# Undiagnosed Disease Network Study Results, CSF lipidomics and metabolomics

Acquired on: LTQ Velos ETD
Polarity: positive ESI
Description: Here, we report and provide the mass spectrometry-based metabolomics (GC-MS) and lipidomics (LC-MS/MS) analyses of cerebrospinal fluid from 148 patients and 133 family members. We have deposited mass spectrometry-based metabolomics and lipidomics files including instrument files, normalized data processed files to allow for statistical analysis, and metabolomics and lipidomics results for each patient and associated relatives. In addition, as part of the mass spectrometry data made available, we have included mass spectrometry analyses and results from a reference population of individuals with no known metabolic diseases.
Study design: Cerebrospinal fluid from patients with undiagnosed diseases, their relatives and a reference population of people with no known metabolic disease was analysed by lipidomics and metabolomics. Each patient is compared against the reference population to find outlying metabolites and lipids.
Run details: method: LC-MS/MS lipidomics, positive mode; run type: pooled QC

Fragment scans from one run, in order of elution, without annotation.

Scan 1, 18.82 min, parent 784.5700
184.0336 <100>
185.0167 <24>
186.0237 <8>
725.6591 <2>
283.2423 <2>
724.7043 <2>

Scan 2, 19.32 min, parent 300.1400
282.2421 <100>
283.2841 <40>
245.0825 <27>
241.0087 <23>
272.2316 <19>
241.8996 <19>
229.1558 <18>
240.1364 <16>
268.2019 <16>
257.1229 <16>
100.1027 <13>
236.1191 <13>
258.1781 <9>
186.1851 <9>

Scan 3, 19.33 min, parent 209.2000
191.0529 <100>
148.9744 <98>
167.0450 <56>
139.0868 <23>
153.0734 <10>
166.2043 <5>
189.8466 <4>
163.1041 <2>

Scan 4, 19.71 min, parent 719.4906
184.0574 <100>
607.3497 <12>
185.0792 <10>
661.4334 <6>
701.5899 <5>
659.5063 <4>
702.6373 <2>
633.9150 <2>
634.7052 <2>

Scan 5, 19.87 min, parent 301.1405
301.1363 <100>
283.2278 <4>
241.1208 <3>
245.1761 <2>
255.2982 <2>
201.1958 <1>
284.3139 <1>
129.0726 <1>
227.2830 <1>
216.0870 <1>

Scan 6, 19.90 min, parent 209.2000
148.9895 <100>
191.0040 <80>
167.0433 <63>
182.2019 <28>
139.1465 <23>
153.1268 <6>
181.1869 <2>

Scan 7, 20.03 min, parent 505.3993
487.4132 <100>
497.0519 <93>
488.3298 <84>
447.1797 <56>
496.3098 <35>
357.1715 <27>
445.2842 <26>
463.3971 <21>
469.3692 <21>
446.3317 <19>
388.9198 <18>
474.6627 <16>
420.0139 <16>
449.3722 <15>

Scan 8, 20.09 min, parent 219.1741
158.9208 <100>
203.0659 <76>
201.0974 <64>
178.1259 <32>
135.1466 <26>
171.1675 <22>
121.1150 <22>
177.0227 <19>
163.0919 <17>
204.1453 <14>
123.0073 <10>
160.1202 <8>
183.0626 <6>
174.1308 <6>

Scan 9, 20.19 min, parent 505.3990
488.3565 <100>
487.4370 <87>
496.6754 <80>
447.3935 <72>
497.4900 <22>
449.2512 <17>
386.2582 <17>
475.5568 <15>
473.4929 <14>
225.0827 <13>
470.0305 <10>
341.3552 <10>
407.3344 <10>
445.2669 <9>

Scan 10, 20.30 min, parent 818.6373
760.5729 <100>
504.3522 <14>
478.4069 <10>
782.6006 <5>
677.1194 <3>
690.3915 <3>
758.6700 <3>
783.6532 <3>
761.1968 <3>
676.1257 <2>
801.6368 <2>

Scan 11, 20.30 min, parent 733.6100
184.0472 <100>
185.0051 <26>
715.6080 <14>
186.0358 <7>
714.6228 <4>

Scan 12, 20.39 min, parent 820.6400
184.0734 <100>
198.0890 <34>
146.9818 <32>
504.3448 <30>
577.5193 <30>
599.5016 <25>
478.3299 <19>
798.5332 <16>
723.4906 <11>
602.3125 <10>
282.0408 <6>
739.4550 <5>
782.5720 <5>
576.3020 <4>

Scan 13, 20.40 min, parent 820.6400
782.5585 <100>
783.5973 <31>
762.5611 <22>
761.5245 <7>
504.3278 <6>
184.0196 <6>
198.0472 <3>
803.6954 <3>
478.3311 <3>
802.5885 <3>
749.4662 <2>
651.5384 <2>

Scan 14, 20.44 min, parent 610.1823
355.0705 <100>
221.0846 <33>
281.0515 <23>
285.0099 <18>
400.9852 <16>
266.9994 <14>
149.0451 <13>
299.0621 <11>
415.0372 <11>
239.0953 <7>
147.0659 <6>
418.9958 <4>
326.9662 <3>
344.9771 <3>

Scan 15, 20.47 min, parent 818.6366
760.6635 <100>
504.3126 <22>
782.5913 <15>
478.2761 <7>
783.6364 <5>
784.6802 <3>
562.4588 <2>
775.5264 <2>

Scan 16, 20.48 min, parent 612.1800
357.0676 <100>
355.0701 <63>
221.0842 <42>
356.0705 <40>
402.9828 <24>
149.0448 <24>
285.0096 <22>
281.0512 <21>
283.0481 <18>
223.0805 <18>
287.0064 <17>
266.9991 <17>
268.9961 <14>
417.0349 <13>

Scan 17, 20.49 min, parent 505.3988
446.2769 <100>
163.0157 <36>
445.2772 <32>
125.0006 <30>
226.9335 <24>
308.8663 <22>
475.4698 <22>
125.1223 <21>
489.3763 <21>
296.1988 <20>
488.9445 <19>
472.3812 <18>

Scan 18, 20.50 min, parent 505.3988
488.2720 <100>
496.7685 <79>
487.3731 <77>
446.2488 <65>
447.2596 <43>
497.4641 <36>
445.2942 <33>
470.5309 <13>
379.1007 <11>
421.3498 <10>
407.4085 <9>
323.3615 <8>
449.2536 <8>
333.1983 <8>

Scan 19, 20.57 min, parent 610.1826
355.0703 <100>
221.0844 <38>
281.0513 <26>
285.0098 <23>
266.9991 <19>
400.9849 <19>
149.0450 <16>
299.0619 <13>
415.0370 <10>
147.0657 <9>
239.0949 <8>
344.9771 <4>
326.9663 <3>
418.9956 <3>

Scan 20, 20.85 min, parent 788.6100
184.0062 <100>
185.0006 <24>
186.0392 <9>
730.6716 <3>

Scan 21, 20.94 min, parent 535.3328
535.3404 <100>
441.2980 <14>
329.1919 <13>
479.3040 <10>
291.1285 <3>
385.2190 <3>
273.1013 <2>
235.0672 <1>
423.1614 <1>

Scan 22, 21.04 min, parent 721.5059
721.5133 <100>
184.0409 <11>
663.3997 <11>
685.5917 <10>
661.3865 <10>
704.6304 <9>
636.6053 <7>
469.3485 <4>
702.9269 <4>
574.5746 <4>
656.6845 <3>
463.5048 <3>
662.2610 <3>
603.1892 <3>

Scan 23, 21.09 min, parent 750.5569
184.0734 <100>
185.0772 <20>
551.3126 <5>
607.3932 <4>
134.1756 <3>
528.1938 <2>
701.2927 <2>
103.1034 <2>
562.1119 <2>
327.0255 <2>
579.4097 <2>
140.9414 <2>

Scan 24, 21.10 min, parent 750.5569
184.0318 <100>
663.4443 <44>
185.1501 <23>
626.5179 <13>
715.7162 <10>
687.6054 <7>
664.5353 <7>
625.5040 <6>
718.4073 <5>
707.6423 <5>
714.4642 <5>
510.4241 <5>
364.2620 <4>
716.7693 <4>

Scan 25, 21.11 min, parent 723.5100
664.3931 <100>
663.4122 <66>
706.5014 <30>
705.4853 <29>
599.4427 <12>
608.3832 <9>
665.3149 <5>
649.4346 <3>
291.3382 <3>
667.4989 <2>

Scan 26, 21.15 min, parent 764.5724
102.1275 <100>
184.0733 <3>

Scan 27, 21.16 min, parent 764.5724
663.5159 <100>
746.5317 <96>
747.6023 <67>
679.3568 <46>
706.2904 <40>
404.2099 <33>
184.1665 <29>
748.5472 <25>
704.4965 <23>
378.3464 <23>
728.5029 <23>
709.2910 <21>
500.4964 <19>
623.4193 <16>

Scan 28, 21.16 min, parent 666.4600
497.2722 <100>
498.2753 <98>
554.3383 <86>
553.3352 <53>
610.4001 <33>
496.2689 <28>
441.2089 <13>
442.2152 <10>
609.3968 <8>
552.3346 <8>
440.2068 <6>
495.2561 <3>
439.1973 <2>
551.3206 <2>

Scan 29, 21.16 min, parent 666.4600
610.4077 <100>
609.5527 <38>
554.3640 <11>
553.3784 <8>
608.6698 <4>
611.0711 <3>

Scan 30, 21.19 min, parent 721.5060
186.1873 <100>
184.1685 <68>
684.1026 <59>
703.8859 <43>
693.6989 <31>
660.5308 <25>
297.3322 <24>
373.2733 <23>
601.5495 <23>
636.1777 <16>
336.0872 <16>
623.6068 <15>
464.5056 <14>

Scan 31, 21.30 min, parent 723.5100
184.0733 <100>
185.0768 <32>
186.0776 <17>
124.9995 <3>

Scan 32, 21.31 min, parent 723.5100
183.9754 <100>
706.4774 <33>
185.0194 <31>
705.4512 <26>
664.4532 <14>
186.0632 <12>
599.5409 <8>
663.2730 <7>
687.2019 <5>
665.5313 <5>
704.6392 <3>
638.1923 <3>
492.4926 <3>
292.1940 <2>

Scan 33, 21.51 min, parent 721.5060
184.0734 <100>
185.0767 <11>

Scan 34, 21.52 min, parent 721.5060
184.0905 <100>
663.3841 <30>
661.2455 <27>
703.6691 <19>
636.3900 <18>
704.4629 <16>
685.3592 <11>
185.0656 <10>
702.8607 <9>
665.6888 <9>
469.2783 <8>
637.3115 <8>
653.5875 <6>
504.1092 <5>

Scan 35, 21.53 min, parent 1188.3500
1103.4388 <100>
1170.9951 <52>
1128.7240 <50>
1130.7502 <48>
1157.6395 <32>
769.5041 <32>
1152.5668 <31>
1072.6965 <31>
1085.1895 <30>
709.6656 <30>
1148.9006 <26>
737.9476 <22>
1146.2183 <21>
1058.8356 <19>

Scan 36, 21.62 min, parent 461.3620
289.0986 <100>
303.0829 <90>
141.0749 <81>
155.0892 <66>
99.0772 <47>
85.0984 <39>
307.1597 <35>
321.1736 <31>
149.0511 <13>
83.0683 <10>
443.3818 <8>
167.0558 <4>
97.1292 <4>
401.1594 <3>

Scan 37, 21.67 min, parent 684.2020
341.0179 <100>
355.0703 <59>
359.0287 <50>
221.0845 <41>
429.0887 <34>
149.0450 <21>
225.0431 <20>
281.0512 <18>
400.9850 <15>
285.0097 <13>
207.0326 <11>
147.0658 <11>
266.9992 <10>
239.0952 <10>

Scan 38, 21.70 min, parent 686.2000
343.0157 <100>
341.0179 <97>
357.0677 <61>
221.0844 <60>
342.0182 <56>
355.0703 <56>
361.0261 <50>
359.0286 <48>
431.0876 <44>
149.0449 <41>
225.0432 <33>
356.0706 <30>
360.0290 <27>
429.0883 <22>

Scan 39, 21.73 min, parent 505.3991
505.3931 <100>
488.4340 <49>
496.9729 <36>
447.3847 <32>
421.0790 <15>
389.3958 <15>
497.6079 <10>
468.3784 <10>
253.0186 <10>
446.7346 <9>
469.4904 <9>
462.9811 <9>
235.2953 <7>
435.0976 <7>

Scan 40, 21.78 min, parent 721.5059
184.0735 <100>
230.0532 <19>
111.0551 <18>
257.1001 <17>
369.6618 <16>
691.5844 <16>
421.2241 <16>
288.7989 <16>
428.3139 <15>
213.8822 <15>
313.3330 <15>
93.1161 <14>
580.6982 <14>
662.4028 <13>

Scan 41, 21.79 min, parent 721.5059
636.3781 <100>
663.5402 <84>
661.5381 <83>
703.6863 <72>
685.6586 <70>
682.9437 <32>
660.6270 <28>
704.4807 <26>
665.5137 <24>
597.4265 <24>
469.5114 <20>
559.3884 <19>
575.6110 <18>
677.4048 <17>

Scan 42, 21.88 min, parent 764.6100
184.0622 <100>
185.0239 <25>
186.0186 <9>
746.5884 <3>

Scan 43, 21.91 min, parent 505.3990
447.2860 <100>
162.0568 <33>
258.2644 <31>
500.2995 <30>
340.2571 <29>
91.8672 <28>
215.9031 <28>
139.9677 <26>
342.0656 <25>
361.0853 <25>

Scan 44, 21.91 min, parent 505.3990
488.4101 <100>
447.3926 <88>
487.3515 <77>
496.9937 <69>
445.2428 <19>
446.4460 <18>
362.8665 <15>
311.3638 <14>
375.2169 <14>
377.9962 <13>
459.5235 <9>
461.3452 <8>
449.3143 <8>
357.3219 <8>

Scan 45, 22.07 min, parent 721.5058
419.4068 <100>
481.6536 <99>
482.6529 <99>
420.4110 <80>
184.0732 <71>
480.6503 <54>
90.1153 <42>
327.3380 <40>
418.4053 <39>
598.5472 <36>
269.2474 <23>
106.9160 <22>
672.9491 <21>
90.0363 <21>

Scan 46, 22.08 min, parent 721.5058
674.9051 <100>
675.9694 <26>
703.6124 <21>
661.6083 <18>
673.9885 <14>
704.5620 <11>
663.7709 <11>
685.6454 <11>
665.0281 <10>
481.7252 <8>
702.8320 <7>
482.9865 <6>
465.3259 <6>
598.7032 <5>

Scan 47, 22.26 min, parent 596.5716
163.1125 <100>
150.9769 <78>
413.0260 <67>
456.1887 <65>
144.8861 <64>
312.1242 <59>
469.1537 <58>
494.7424 <56>
256.7836 <54>

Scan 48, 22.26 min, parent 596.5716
523.2437 <100>
579.4822 <77>
538.5457 <65>
467.3741 <58>
578.5563 <51>
560.3924 <27>
536.2610 <22>
537.3065 <16>
511.0909 <15>
356.2941 <15>
577.5307 <14>
311.3857 <14>
411.2226 <12>
506.6759 <12>

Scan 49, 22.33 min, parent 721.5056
636.4655 <100>
703.5883 <66>
685.5219 <60>
704.5043 <55>
663.4806 <50>
702.8250 <31>
635.5543 <26>
660.7270 <23>
464.8134 <23>
560.5303 <22>
662.3108 <22>
661.4460 <21>
665.4830 <20>
609.2435 <15>

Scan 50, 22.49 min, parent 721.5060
184.0737 <100>
609.3290 <78>
159.9909 <50>
489.3456 <45>
169.1047 <44>
667.4825 <43>
667.5692 <41>
314.2755 <41>
384.3423 <41>
174.0875 <40>
256.9381 <40>
140.0349 <37>
94.0223 <33>

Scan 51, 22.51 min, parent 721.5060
721.5138 <100>
703.8193 <10>
636.5328 <8>
663.4532 <6>
661.5758 <6>
704.6620 <6>
665.6016 <6>
685.5733 <5>
703.0652 <4>
465.3738 <4>
623.6235 <3>
691.2983 <2>
677.5245 <2>
639.4101 <2>

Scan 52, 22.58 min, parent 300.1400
283.2831 <100>
282.1369 <54>
122.1368 <24>
240.0369 <16>
258.8486 <15>
127.1013 <15>
241.0976 <13>
224.1893 <13>
243.0923 <11>
225.0255 <10>
245.0424 <9>
216.1701 <7>
219.1137 <6>
265.2792 <5>

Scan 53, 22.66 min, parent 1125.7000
1011.5450 <100>
955.5148 <95>
1125.7118 <54>
1067.6237 <43>
899.5404 <36>
843.5197 <9>
841.4741 <7>
1040.8462 <3>
756.5393 <3>
1107.9493 <2>
796.4386 <2>

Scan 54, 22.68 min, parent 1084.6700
1067.6014 <100>
1011.7125 <14>
1068.2743 <3>

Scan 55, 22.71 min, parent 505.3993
505.4065 <100>
488.3389 <53>
487.3751 <51>
496.7702 <42>
445.1393 <23>
447.1988 <19>
497.4635 <15>
469.2346 <15>
253.0669 <14>
417.1402 <12>
249.2990 <10>
473.2244 <10>
385.1597 <9>
280.9964 <9>

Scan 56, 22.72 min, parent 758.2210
281.0518 <100>
341.0187 <72>
415.0378 <51>
299.0625 <48>
221.0850 <45>
149.0453 <45>
355.0710 <41>
359.0293 <37>
147.0661 <23>
225.0436 <20>
429.0896 <15>
326.9667 <14>
207.0330 <12>
344.9774 <11>

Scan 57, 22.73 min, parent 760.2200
281.0515 <100>
149.0451 <65>
341.0183 <60>
221.0847 <49>
299.0623 <47>
282.0520 <44>
283.0487 <36>
343.0162 <35>
342.0185 <34>
355.0706 <33>
415.0374 <33>
147.0659 <32>
417.0356 <31>
359.0292 <31>

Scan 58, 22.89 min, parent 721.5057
703.6248 <100>
661.3521 <84>
663.0380 <63>
636.3626 <58>
685.3661 <57>
702.8577 <42>
663.6838 <36>
665.2549 <32>
704.6625 <30>
595.2961 <23>
605.2190 <18>
639.1249 <16>
683.2396 <14>
603.2144 <14>

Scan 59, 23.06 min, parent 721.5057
667.4774 <100>
653.3270 <98>
704.3734 <83>
680.1079 <79>
335.3085 <78>
536.6395 <75>
678.8484 <74>
145.1028 <72>
157.0103 <72>
240.0310 <67>
102.0086 <64>
143.9792 <61>

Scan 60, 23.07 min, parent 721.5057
703.6934 <100>
661.3131 <79>
663.3898 <47>
702.8248 <46>
704.6427 <45>
685.5534 <43>
636.3936 <40>
653.2990 <31>
603.2840 <16>
607.4920 <15>
465.4650 <14>
711.6752 <14>
255.2196 <14>
664.1344 <14>

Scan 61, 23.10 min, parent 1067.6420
955.5187 <100>
899.4564 <93>
843.3934 <71>
1011.5802 <20>
787.3318 <13>

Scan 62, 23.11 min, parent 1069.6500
957.5254 <100>
901.4623 <86>
845.3992 <59>
844.3963 <36>
900.4592 <35>
956.5223 <26>
1013.5864 <22>
789.3356 <11>
788.3361 <8>
843.3949 <6>
899.4499 <4>
1012.5950 <2>

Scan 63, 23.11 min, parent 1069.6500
1013.6195 <100>
1012.9156 <24>
957.5453 <17>
956.5261 <5>

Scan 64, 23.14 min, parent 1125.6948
1067.6439 <100>
1107.5543 <13>
1108.5637 <10>
1065.6991 <8>
1090.5671 <8>
1089.5483 <7>
782.3078 <7>
1064.1827 <6>
1051.5652 <6>
1040.4664 <6>
1065.0271 <5>
1075.6965 <5>
1082.0095 <5>
1096.0510 <4>

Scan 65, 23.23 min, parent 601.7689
282.2793 <100>
301.2961 <29>
283.2821 <5>

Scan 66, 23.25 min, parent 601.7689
282.2751 <100>
301.2482 <18>
283.2076 <6>

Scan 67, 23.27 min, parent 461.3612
289.1502 <100>
141.0989 <88>
303.0655 <87>
155.0816 <70>
99.0892 <48>
307.1161 <40>
85.0924 <39>
321.1715 <33>
148.9720 <13>
113.0896 <9>
443.1881 <7>
401.0800 <5>
402.9914 <3>
166.9713 <3>

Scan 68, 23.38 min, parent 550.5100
477.3600 <100>
476.2802 <36>
533.4358 <23>
532.6426 <10>
421.3366 <3>
420.3381 <2>

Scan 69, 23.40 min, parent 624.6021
588.3677 <100>
615.7166 <99>
606.5098 <82>
568.3193 <61>
607.4188 <59>
383.2115 <43>
566.4640 <42>
589.5445 <41>
478.2415 <29>
564.6493 <29>
537.0773 <28>
605.6921 <26>
386.1293 <25>
563.9281 <25>

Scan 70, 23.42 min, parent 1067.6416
955.5181 <100>
899.4569 <21>
1011.5809 <11>
843.3860 <4>
1067.6257 <3>

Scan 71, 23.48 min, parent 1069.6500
957.5259 <100>
956.5235 <27>
901.4637 <20>
1013.5878 <12>
900.4614 <9>
845.4002 <3>

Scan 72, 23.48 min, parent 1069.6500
1013.6571 <100>
1012.9794 <26>
957.6197 <13>
956.7137 <4>
1014.5466 <2>

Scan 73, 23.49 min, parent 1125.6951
1067.8115 <100>
1107.0536 <41>
1107.9052 <36>
1065.6483 <22>
1040.6599 <21>
1067.2048 <18>
772.3144 <15>
1075.6949 <15>
595.2024 <11>
547.1332 <11>
1120.0472 <10>
973.1790 <10>
1090.6021 <10>
1074.8782 <9>

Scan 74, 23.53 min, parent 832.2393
355.0702 <100>
281.0511 <52>
221.0844 <50>
341.0179 <30>
149.0449 <29>
299.0618 <27>
415.0369 <24>
285.0097 <18>
266.9989 <14>
359.0286 <14>
225.0432 <14>
400.9847 <13>
147.0657 <12>
239.0950 <10>

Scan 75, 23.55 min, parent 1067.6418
955.5179 <100>
899.4553 <20>
1011.5808 <14>
843.3868 <3>
1067.6383 <3>

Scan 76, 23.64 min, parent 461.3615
289.1365 <100>
303.1082 <92>
141.0861 <85>
155.0881 <66>
85.1091 <49>
99.0908 <44>
307.1339 <40>
321.1547 <31>
148.9711 <11>
83.0908 <8>
113.0926 <8>
443.3020 <7>
403.1308 <4>
401.1920 <4>

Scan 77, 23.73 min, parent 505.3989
487.2766 <100>
488.3631 <86>
496.8850 <43>
407.2869 <41>
445.3406 <37>
252.9852 <24>
497.4997 <22>
447.2730 <21>
446.3826 <20>
462.5324 <15>
251.2012 <15>
392.7961 <14>
449.3744 <14>
463.2394 <14>

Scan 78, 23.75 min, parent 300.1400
282.1624 <100>
283.2495 <83>
259.2245 <40>
185.2104 <22>
174.0867 <22>
258.0620 <19>
158.1747 <13>
170.1348 <13>
218.1856 <12>
168.0885 <9>
120.9821 <8>
125.9987 <8>
240.1430 <7>

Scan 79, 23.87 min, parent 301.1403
301.1453 <100>
300.9952 <1>
301.1093 <1>

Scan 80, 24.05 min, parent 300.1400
282.2809 <100>
240.1624 <49>
283.1634 <37>
255.1378 <30>
272.9883 <28>
241.8741 <22>
106.0979 <21>
111.0805 <20>
196.0364 <16>
254.1730 <9>
225.2387 <7>
264.2228 <6>
276.9992 <6>
168.1597 <5>

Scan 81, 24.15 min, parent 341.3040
341.3011 <100>
285.2354 <53>
267.2205 <29>
95.0820 <22>
97.0693 <20>
109.0985 <16>
81.0846 <15>
123.0740 <15>
111.0946 <12>
83.0931 <10>
137.1018 <10>
85.0630 <6>
151.1316 <6>
165.1846 <3>

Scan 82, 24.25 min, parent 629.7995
310.3105 <100>
329.3275 <28>
311.3157 <5>
140.9671 <3>
124.9720 <2>

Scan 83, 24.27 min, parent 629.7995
310.2879 <100>
329.3000 <18>
377.2025 <7>
311.2430 <6>
395.1566 <3>

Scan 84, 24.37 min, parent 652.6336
635.5341 <100>
634.4756 <49>
565.6577 <22>
594.5901 <15>
596.4507 <12>
593.9211 <11>
368.4009 <11>
338.4007 <11>
593.2142 <10>
622.6570 <10>
297.3414 <9>
616.6525 <9>
592.0975 <8>
632.1325 <8>

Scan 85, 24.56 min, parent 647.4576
647.4593 <100>
441.2926 <14>
347.1777 <5>
442.2955 <4>
591.3969 <4>
385.2299 <2>
403.2407 <2>
592.4007 <1>
147.1172 <1>
189.1641 <1>
291.1148 <1>
348.1808 <1>

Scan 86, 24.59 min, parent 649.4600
649.4666 <100>
442.2960 <21>
441.2930 <9>
443.2995 <7>
592.4008 <6>
348.1812 <6>
347.1779 <5>
593.4044 <3>
386.2333 <2>
404.2443 <2>
147.1172 <2>
647.4496 <1>
189.1643 <1>
385.2303 <1>

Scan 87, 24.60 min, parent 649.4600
442.8866 <100>
592.9413 <48>
444.8355 <6>
386.4221 <5>
349.2954 <3>
387.7428 <3>
347.9930 <2>

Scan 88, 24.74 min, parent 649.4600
649.4658 <100>
442.2950 <15>
441.2917 <7>
592.3994 <5>
443.2986 <5>
348.1804 <4>
347.1771 <4>
593.4029 <2>
386.2322 <2>
404.2423 <1>
147.1170 <1>
385.2289 <1>
349.1830 <1>
291.1141 <1>

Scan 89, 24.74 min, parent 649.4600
442.2715 <100>
443.2521 <42>
441.2794 <40>
592.3876 <32>
593.3631 <23>
386.2311 <10>
385.2047 <5>
348.2448 <5>
347.0837 <4>
591.3457 <4>

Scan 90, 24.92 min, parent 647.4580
441.2921 <100>
347.1772 <35>
591.3962 <27>
442.2951 <19>
385.2291 <12>
403.2404 <10>
264.2688 <7>
147.1170 <7>
592.4015 <6>
189.1640 <6>
291.1144 <5>

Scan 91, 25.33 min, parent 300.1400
282.2721 <100>
241.0129 <41>
283.3046 <38>
257.9581 <29>
240.1179 <27>
211.2088 <21>
200.2432 <18>
265.2134 <17>
171.1054 <15>
226.2138 <13>
281.2454 <13>
143.0404 <13>
119.0202 <11>
253.9469 <11>
